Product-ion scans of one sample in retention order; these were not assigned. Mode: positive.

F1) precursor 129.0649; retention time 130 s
peakList <- data.frame(m_z = c(97.0238, 101.0614, 120.0193),
  intensity = c(10000, 7129, 5502))

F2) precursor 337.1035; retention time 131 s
peakList <- data.frame(m_z = c(87.0421, 107.0798, 120.0804, 173.0519, 194.9872, 200.0916, 221.1214, 293.0948, 297.0798, 337.1070),
  intensity = c(7764, 7368, 6445, 5923, 5923, 6973, 10000, 7896, 7896, 9077))

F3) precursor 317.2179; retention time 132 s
peakList <- data.frame(m_z = c(107.0654, 107.9682, 111.0833, 127.0890, 128.1112, 189.1350, 198.0835, 274.9758, 282.1738, 317.2181),
  intensity = c(1422, 1160, 1422, 1270, 1270, 2605, 1204, 1860, 1292, 10000))

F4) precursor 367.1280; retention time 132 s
peakList <- data.frame(m_z = c(138.0600, 189.0461, 233.0704, 234.0771, 277.0979, 285.1149, 319.1462, 321.1234, 321.1677, 352.2545),
  intensity = c(2157, 2091, 3530, 2026, 2778, 2026, 1993, 10000, 1960, 1960))

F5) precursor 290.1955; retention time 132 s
peakList <- data.frame(m_z = c(85.0250, 86.0712, 87.0458, 98.9760, 107.0716, 123.0413, 130.0830, 137.0597, 145.0507, 290.1939),
  intensity = c(3088, 3179, 3225, 2396, 2581, 2903, 3179, 2350, 2350, 10000))

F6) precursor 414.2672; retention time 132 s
peakList <- data.frame(m_z = c(120.0629, 134.0855, 136.0644, 265.1045, 281.0961, 282.1071, 283.1793, 291.1480, 310.1268, 379.1566),
  intensity = c(2380, 2344, 3406, 2087, 4578, 2124, 10000, 2856, 2307, 2271))

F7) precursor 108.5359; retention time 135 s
peakList <- data.frame(m_z = c(87.0042, 98.5083, 98.6559),
  intensity = c(6870, 10000, 1194))

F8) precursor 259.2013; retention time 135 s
peakList <- data.frame(m_z = c(107.8918, 125.0272, 135.0794, 142.0379, 151.0758, 156.1418, 157.1472, 167.0665, 201.0516, 221.0415),
  intensity = c(3032, 4043, 2874, 2446, 2446, 10000, 2500, 2554, 2607, 2446))

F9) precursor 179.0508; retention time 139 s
peakList <- data.frame(m_z = c(119.0458),
  intensity = c(10000))

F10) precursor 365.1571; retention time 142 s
peakList <- data.frame(m_z = c(79.0376, 132.0996, 164.0917, 167.0691, 245.0996, 251.0830, 265.9176, 306.2602, 329.9973, 365.1566),
  intensity = c(477, 651, 542, 781, 542, 662, 521, 510, 531, 10000))

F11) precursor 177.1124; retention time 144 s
peakList <- data.frame(m_z = c(91.0533, 95.0835, 106.9894, 119.0480, 122.0138, 125.0006, 132.1225, 158.0035, 159.0033, 160.0101),
  intensity = c(5811, 10000, 7163, 5811, 5269, 5674, 6621, 6890, 6758, 5542))

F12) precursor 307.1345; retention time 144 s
peakList <- data.frame(m_z = c(116.0115, 117.0953, 128.1068, 162.0228, 169.0477, 179.0477, 191.1124, 193.8593, 305.1603, 307.1302),
  intensity = c(3708, 4370, 4702, 10000, 3774, 8545, 4304, 4041, 3840, 8345))

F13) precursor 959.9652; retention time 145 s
peakList <- data.frame(m_z = c(183.1021, 356.0854, 385.9882, 511.8316, 579.1238, 782.9849, 832.5500, 866.1263, 940.3900, 959.9632),
  intensity = c(2690, 2893, 3096, 2793, 2893, 3198, 2893, 2742, 3401, 10000))

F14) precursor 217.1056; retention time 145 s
peakList <- data.frame(m_z = c(111.0365, 132.8913, 149.9881, 158.1521, 159.0584, 173.0860, 174.9688, 183.0349, 183.1344, 217.1036),
  intensity = c(2705, 2766, 3584, 2957, 3711, 3459, 3271, 4087, 1887, 10000))

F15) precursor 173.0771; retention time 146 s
peakList <- data.frame(m_z = c(80.9560, 131.0734, 132.9875, 137.0644, 149.0061, 150.0173, 151.9395, 173.0764),
  intensity = c(2690, 3101, 2456, 3860, 2515, 3977, 2515, 10000))

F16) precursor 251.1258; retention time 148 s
peakList <- data.frame(m_z = c(151.1125, 175.1345, 181.0956, 193.0822, 209.9392, 210.0141, 211.0149, 215.1265, 235.0682, 251.1283),
  intensity = c(2739, 2222, 1627, 476, 1389, 2460, 476, 1587, 1548, 10000))

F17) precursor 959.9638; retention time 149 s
peakList <- data.frame(m_z = c(247.0954, 380.9821, 409.1893, 409.2255, 503.9872, 572.7789, 678.9271, 778.8798, 902.0195, 959.9651),
  intensity = c(2085, 2124, 2278, 2588, 2471, 2278, 2278, 2317, 2317, 10000))

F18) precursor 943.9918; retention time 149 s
peakList <- data.frame(m_z = c(382.1004, 455.1216, 557.5998, 626.9686, 695.1575, 720.1745, 743.4153, 808.9564, 911.3212, 943.9885),
  intensity = c(1420, 1353, 1042, 1420, 1064, 1153, 1175, 1530, 1086, 10000))

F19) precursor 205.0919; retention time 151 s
peakList <- data.frame(m_z = c(123.0767, 124.0910, 133.9314, 161.0662, 180.0138, 182.2236, 182.8171, 183.0788, 189.0404, 205.0903),
  intensity = c(1122, 782, 1143, 4690, 1082, 1122, 801, 5410, 2145, 10000))

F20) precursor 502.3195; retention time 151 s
peakList <- data.frame(m_z = c(89.0604, 131.0734, 132.0973, 133.0871, 168.0392, 177.1111, 196.9603, 330.0117, 371.2325, 372.2302),
  intensity = c(2355, 1980, 2115, 2866, 2150, 2115, 2150, 2184, 10000, 5972))

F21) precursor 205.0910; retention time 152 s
peakList <- data.frame(m_z = c(123.0810, 143.1108, 144.9884, 161.0628, 162.0887, 163.9414, 169.0870, 183.0766, 187.0933, 205.0921),
  intensity = c(1377, 1974, 1766, 3481, 1974, 1792, 2130, 4338, 1818, 10000))

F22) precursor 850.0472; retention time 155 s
peakList <- data.frame(m_z = c(139.0333, 236.9585, 319.9244, 449.9792, 471.9756, 593.1814, 675.1356, 808.0007, 809.0026, 850.0450),
  intensity = c(2478, 2869, 2610, 2347, 2305, 2651, 2435, 10000, 2783, 6479))

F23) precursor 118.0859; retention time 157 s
peakList <- data.frame(m_z = c(118.0866, 118.1170),
  intensity = c(10000, 468))

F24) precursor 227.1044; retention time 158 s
peakList <- data.frame(m_z = c(127.0827, 161.0627, 163.0594, 163.9414, 183.0746, 184.9682, 189.0450, 205.0903, 210.1206, 227.1037),
  intensity = c(740, 893, 1033, 791, 1812, 867, 893, 1071, 778, 10000))

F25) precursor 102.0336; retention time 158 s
peakList <- data.frame(m_z = c(79.0163, 88.0204, 88.8729, 91.9310),
  intensity = c(10000, 4834, 927, 1722))

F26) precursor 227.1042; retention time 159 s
peakList <- data.frame(m_z = c(89.0585, 108.0467, 145.0124, 151.1174, 161.0603, 167.0434, 189.0447, 205.0932, 209.1392, 227.1030),
  intensity = c(874, 1042, 1075, 908, 3059, 874, 908, 3311, 773, 10000))

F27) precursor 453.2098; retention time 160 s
peakList <- data.frame(m_z = c(139.0498, 193.0822, 211.1304, 214.9312, 255.1056, 257.0747, 307.2629, 309.1370, 438.9158, 453.2077),
  intensity = c(5591, 5337, 4915, 4575, 6357, 5254, 5508, 4832, 4492, 10000))

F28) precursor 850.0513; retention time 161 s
peakList <- data.frame(m_z = c(148.0613, 256.0145, 319.9352, 342.9596, 421.0479, 562.2000, 676.0220, 680.1708, 806.9504, 807.9983),
  intensity = c(1608, 1466, 1512, 1537, 1348, 1324, 1442, 1915, 1772, 10000))

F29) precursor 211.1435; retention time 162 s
peakList <- data.frame(m_z = c(100.9996, 152.0009, 153.0887, 175.0925, 188.1204, 192.0891, 193.0132, 194.1472, 195.1304, 211.1466),
  intensity = c(2727, 2822, 2917, 3972, 2632, 3110, 2727, 3350, 3254, 10000))

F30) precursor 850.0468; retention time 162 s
peakList <- data.frame(m_z = c(361.1901, 451.9621, 566.0858, 571.1910, 599.4094, 605.9586, 675.9727, 807.9999, 808.9968, 850.0352),
  intensity = c(3398, 4089, 3892, 3350, 3203, 3005, 5269, 10000, 5962, 8770))

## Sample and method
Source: Homo sapiens
Instrument: maXis
Method: C18 positive ESI, maXis Q-TOF
Clinical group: healthy
Time: week 6
Treatment: common beauty products applied
Material: skin swab, Armpit
Project: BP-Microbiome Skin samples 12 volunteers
